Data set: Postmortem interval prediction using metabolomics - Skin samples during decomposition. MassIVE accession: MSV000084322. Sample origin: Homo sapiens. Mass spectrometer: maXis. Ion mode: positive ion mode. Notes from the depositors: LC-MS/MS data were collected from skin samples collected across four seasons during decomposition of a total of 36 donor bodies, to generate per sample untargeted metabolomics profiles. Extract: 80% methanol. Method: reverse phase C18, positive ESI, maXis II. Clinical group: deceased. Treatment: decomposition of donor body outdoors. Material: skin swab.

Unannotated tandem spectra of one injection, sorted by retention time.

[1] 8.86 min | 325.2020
217.8742 58
256.2619 65
267.1736 40
282.3271 44
306.1954 25
310.3159 27
323.1115 35
323.2493 58
323.2952 52
325.2004 999

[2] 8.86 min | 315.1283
105.0315 85
105.0744 118
149.0607 999
150.0470 91
238.1375 110
256.2538 147
313.3473 69

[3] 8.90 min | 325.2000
115.0812 53
121.1051 70
143.0617 46
211.0592 53
256.2452 59
267.2333 25
269.0572 45
269.1188 82
323.1439 53
325.1984 999

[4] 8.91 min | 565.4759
109.1053 155
207.1088 151
261.2124 175
271.2567 137
277.2232 153
306.2016 232
527.3764 161
563.4609 181
563.5477 137
565.4710 999

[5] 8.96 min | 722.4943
327.0748 200
383.1300 256
439.2082 405
495.2730 380
551.3314 419
552.3260 181
607.3958 226
663.4553 999
664.4596 372
685.4306 405

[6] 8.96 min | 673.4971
189.9002 57
206.1278 58
335.2155 91
384.3054 70
391.2521 89
391.2932 59
392.2737 86
671.4359 88
671.5018 172
673.4955 999

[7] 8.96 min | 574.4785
189.1694 75
277.2211 126
295.2194 111
297.2462 142
365.1240 107
556.3905 99
556.4575 144
557.4612 75
572.4597 261
574.4849 999

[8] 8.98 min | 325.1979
214.1006 125
256.2511 108
270.1426 106
310.2315 65
323.0752 106
323.3097 102
325.1989 999

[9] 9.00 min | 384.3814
142.1236 782
163.1361 999
173.0823 550
207.0648 536
222.0579 637
310.3116 724
339.2344 869
339.3333 695
366.3816 782
382.2193 883

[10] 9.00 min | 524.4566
224.1995 999
225.1977 194
238.1575 78
242.2064 193
243.2110 114
260.2245 172
295.2333 82
506.4160 112
506.4631 383
507.4571 131

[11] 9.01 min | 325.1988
76.9441 66
212.0470 75
256.2733 70
279.2453 77
283.2690 50
284.3037 42
291.1872 63
309.1422 49
323.2994 84
325.2009 999

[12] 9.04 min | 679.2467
337.1039 828
365.0777 177
365.1399 999
366.1258 489
394.2924 230
663.4495 156
676.4696 162
676.5259 172
677.5006 153
677.5510 244

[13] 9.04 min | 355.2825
130.0438 852
133.0968 999
159.0877 852
200.1291 655
222.2445 655
284.2941 819
322.2772 704
331.2888 901
353.3040 688
353.3467 884

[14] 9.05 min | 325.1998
168.1292 94
213.0527 76
243.8788 83
256.2576 69
261.9141 80
312.7794 29
323.3007 40
325.1971 999

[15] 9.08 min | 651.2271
135.1090 43
243.1618 62
262.2441 41
323.2981 46
337.1078 999
338.1059 215
339.2359 41
633.5133 41
649.5278 116

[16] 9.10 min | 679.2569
244.1143 90
337.1017 553
338.1021 112
365.1349 999
366.1402 236
394.3006 110
658.5063 68
676.5012 225
677.5017 225
677.5380 211

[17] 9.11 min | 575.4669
241.2000 107
277.2132 201
295.2303 180
319.2211 231
337.0457 118
337.1069 172
365.1116 87
365.1329 78
573.4505 999
575.4650 243

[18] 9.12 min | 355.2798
184.1582 112
269.0192 125
277.1846 83
311.1679 106
315.2114 87
353.2750 85
353.3564 147
355.2792 999

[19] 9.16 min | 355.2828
167.0938 65
176.0795 141
201.1651 180
222.0537 146
272.6952 51
286.2215 141
295.1914 144
353.2609 194
353.4115 90
355.2798 999

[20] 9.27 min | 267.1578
139.0878 415
230.5340 999

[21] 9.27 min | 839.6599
115.0785 30
283.2646 50
309.2725 35
662.6125 34
680.6282 27
835.6630 26
836.6232 28
836.7067 42
837.5664 31
839.6621 999

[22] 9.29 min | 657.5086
280.2548 27
283.2468 37
337.2639 28
360.3234 37
367.2573 25
637.5256 34
655.4388 38
655.4818 106
655.5642 26
657.5085 999

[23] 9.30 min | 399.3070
136.1159 79
146.1015 80
147.0802 118
177.1292 82
199.0638 84
233.0714 143
243.1620 102
261.2597 84
380.3000 90
399.3010 999

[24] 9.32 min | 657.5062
203.1456 88
281.2505 82
283.2571 200
324.3046 107
377.2534 97
653.4153 94
654.5646 91
655.1290 88
655.4936 273
657.4987 999

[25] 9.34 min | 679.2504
283.2614 261
337.0525 103
337.1063 480
338.1118 191
365.1343 999
366.1429 170
676.4266 63
676.5408 149
676.6202 79
677.5186 189

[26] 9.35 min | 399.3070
130.0512 121
190.1694 97
265.1506 102
299.1357 131
315.3076 39
339.3134 139
396.7423 42
397.3046 136
399.3103 999

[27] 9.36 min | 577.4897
177.1277 267
179.1187 327
179.1436 578
189.1089 512
195.1411 419
277.2186 999
278.2136 283
295.2323 407
337.1069 385
574.4498 259

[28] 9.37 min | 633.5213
179.1443 401
277.2113 919
339.2833 448
351.2575 345
615.4962 999
616.4865 247
616.5260 258
630.4783 284
631.4505 254
631.5116 481

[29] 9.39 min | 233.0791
233.0796 999

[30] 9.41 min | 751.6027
117.0921 49
118.0919 58
187.1439 50
200.1593 49
262.2564 56
283.2601 105
285.2403 63
310.2845 70
420.3488 54
751.6070 999

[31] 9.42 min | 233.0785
163.0738 93
233.0803 999

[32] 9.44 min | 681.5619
337.1049 236
338.1035 55
365.1341 811
366.1378 77
678.5311 42
679.4705 54
679.5280 83
681.5606 999

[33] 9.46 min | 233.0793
233.0800 999
233.1463 142
233.1789 105
233.2108 74

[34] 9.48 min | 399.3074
184.1266 127
193.1949 78
260.2501 78
337.1036 122
397.3134 76
397.3489 369
399.3106 999

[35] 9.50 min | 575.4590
93.0742 48
177.1077 46
177.1267 46
277.2230 87
295.2113 50
319.2254 271
459.3952 48
573.4081 48
573.4500 46
575.4605 999

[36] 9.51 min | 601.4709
215.1503 55
277.1843 52
300.2549 71
315.1411 55
317.2070 98
319.2259 187
320.2179 63
321.2301 65
599.4668 387
601.4798 999

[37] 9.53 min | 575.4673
195.1434 216
261.1130 218
279.2133 321
297.2351 293
319.2278 281
337.0955 281
573.4115 200
573.4507 291
573.5457 219
575.4679 999

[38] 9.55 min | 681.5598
337.1074 142
338.0903 36
365.1355 413
366.1344 73
401.2274 27
405.3554 17
425.3185 28
679.4977 22
679.5491 24
681.5619 999

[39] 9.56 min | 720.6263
115.0766 95
117.0864 54
175.1485 70
283.1782 89
283.2626 999
284.2639 120
285.2719 70
411.3636 74
718.5878 53
720.6273 386

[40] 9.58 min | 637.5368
229.1384 98
233.2299 78
279.2352 125
297.2426 124
337.0804 116
634.4589 113
634.4885 109
635.4832 87
635.5196 179
637.5343 999

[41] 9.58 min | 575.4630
261.1143 116
308.2167 160
309.2449 123
319.2029 172
319.2263 163
337.0998 229
338.1098 130
366.1432 127
395.2984 141
575.4546 999

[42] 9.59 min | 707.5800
117.0949 54
163.0792 38
222.1849 43
283.2750 45
336.8579 41
339.2765 37
365.1358 331
366.1416 142
705.5135 49
707.5818 999

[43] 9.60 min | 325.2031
184.1479 684
211.0731 841
213.0640 999
255.1035 596
256.2659 491
267.1136 701
267.8956 193
279.9186 876
305.2207 876
323.2752 543

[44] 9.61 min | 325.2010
131.0807 63
227.0834 88
231.1198 109
243.8949 44
279.9045 79
323.1480 121
323.1911 62
325.2008 999

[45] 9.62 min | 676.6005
118.1042 77
283.2621 783
284.2476 93
284.2768 74
337.0734 121
337.1082 408
365.1342 999
366.1458 78
673.5402 89
676.6069 248

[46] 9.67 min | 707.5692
283.2688 18
337.1063 19
365.0837 46
365.1334 198
366.0849 19
366.1339 80
704.5981 29
704.6450 32
705.5596 24
707.5755 999

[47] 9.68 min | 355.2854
284.2902 115
337.1049 95
353.1829 89
355.2845 999

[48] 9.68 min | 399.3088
95.0871 163
257.0747 130
263.0182 104
337.0164 163
338.0894 142
339.1201 135
397.1441 122
397.2823 142
397.3759 92
399.3099 999

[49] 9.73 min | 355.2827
353.3697 78
355.2864 999

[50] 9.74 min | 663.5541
285.2391 70
286.2577 68
325.1992 82
365.1334 69
379.2900 60
660.5532 154
660.6223 89
661.4708 86
661.5450 102
663.5529 999

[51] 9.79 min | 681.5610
337.0745 63
337.1068 231
338.1097 40
365.0416 29
365.1344 501
366.0743 23
366.1383 112
367.1276 25
679.4894 20
681.5621 999

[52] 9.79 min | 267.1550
266.1335 104
266.1918 68
267.0833 174
267.1600 999
267.2752 34

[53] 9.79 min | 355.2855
299.1837 55
311.1666 70
353.0815 100
353.1796 64
355.2815 999

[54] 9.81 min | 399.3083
140.9348 327
206.9873 508
338.0354 726
339.1147 763
339.1618 999
358.2910 926
397.4133 889

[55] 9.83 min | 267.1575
249.1435 54
267.1584 999

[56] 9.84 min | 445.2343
179.9411 447
259.0369 482
315.0714 456
315.0998 850
316.0888 438
316.1171 605
376.3513 587
389.1816 999
443.3162 552
443.3568 762

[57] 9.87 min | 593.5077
210.1890 305
217.1833 433
261.1302 394
263.2300 280
334.2458 318
366.1481 439
574.5112 324
590.4984 318
591.4656 999
591.5303 344

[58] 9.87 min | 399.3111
114.1036 138
163.1561 118
195.2135 53
279.2200 108
339.1152 112
397.2313 85
397.3139 145
399.3135 999

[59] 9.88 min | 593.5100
125.0982 595
195.1234 646
196.1897 626
225.2063 686
279.1539 797
285.2767 505
291.2523 464
462.3640 505
590.5895 555
591.4777 999

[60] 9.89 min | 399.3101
107.9703 999
139.1557 904
261.0895 587
271.0851 523
337.1078 968
338.1245 555

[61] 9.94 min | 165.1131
110.0720 84
124.0840 51
125.0849 515
147.0680 101
148.0789 94
165.1104 999

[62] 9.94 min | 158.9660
90.9790 999
116.9734 136
135.9663 123

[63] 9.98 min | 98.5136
87.0062 999
89.0093 335
89.9409 194
96.0075 296
97.0122 286

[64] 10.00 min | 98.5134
84.9450 449
87.0058 999
88.0031 260
90.9527 319

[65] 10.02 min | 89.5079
77.9924 64
86.0111 55
86.0279 65
86.9742 51
87.0048 999
